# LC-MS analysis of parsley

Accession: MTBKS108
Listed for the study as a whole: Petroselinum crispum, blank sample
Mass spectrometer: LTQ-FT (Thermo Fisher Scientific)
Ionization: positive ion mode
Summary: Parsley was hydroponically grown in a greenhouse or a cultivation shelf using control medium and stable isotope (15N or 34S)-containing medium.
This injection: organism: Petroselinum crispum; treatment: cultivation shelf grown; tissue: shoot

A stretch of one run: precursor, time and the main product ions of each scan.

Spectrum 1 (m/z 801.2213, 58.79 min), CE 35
strong (>30%): 301.0987
medium (5-30%): 286.0997

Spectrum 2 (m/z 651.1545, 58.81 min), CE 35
strong (>30%): 271.0656 519.2277
medium (5-30%): 433.0778 565.1841

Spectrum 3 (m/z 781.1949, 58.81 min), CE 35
strong (>30%): 271.0664 519.1300
medium (5-30%): 433.0220 533.2278
weak (<5%): 695.1329

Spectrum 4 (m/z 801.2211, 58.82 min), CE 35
strong (>30%): 301.0892
medium (5-30%): 286.1645

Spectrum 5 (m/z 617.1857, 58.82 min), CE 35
strong (>30%): 571.9904 573.3655 598.2605 599.2879
medium (5-30%): 299.0083 301.1789 363.2820 499.2751 528.0718 531.0351 535.4051 542.5822 555.2840 569.4604 572.7360 580.4265 581.3779 582.8940 585.3758 589.4135 600.5375
weak (<5%): 350.9488

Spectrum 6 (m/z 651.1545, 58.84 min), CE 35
strong (>30%): 271.0664 519.2289
medium (5-30%): 433.1626
weak (<5%): 565.1609

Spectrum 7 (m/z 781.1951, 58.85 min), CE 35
strong (>30%): 271.1203 519.1636
medium (5-30%): 433.1633 533.3388
weak (<5%): 475.2839

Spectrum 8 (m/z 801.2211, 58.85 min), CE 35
strong (>30%): 301.1178
medium (5-30%): 286.0752

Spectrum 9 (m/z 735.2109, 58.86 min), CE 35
strong (>30%): 271.0601 519.1018
medium (5-30%): 272.0575 487.1984 520.2278

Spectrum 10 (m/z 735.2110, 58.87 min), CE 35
strong (>30%): 271.0915 519.2186
medium (5-30%): 487.2156

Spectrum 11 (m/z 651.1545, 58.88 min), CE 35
strong (>30%): 271.0748 519.2191
medium (5-30%): 433.2596 565.1559

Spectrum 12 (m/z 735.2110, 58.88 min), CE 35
strong (>30%): 271.0808 519.0834
medium (5-30%): 272.1563 487.1883 520.1881
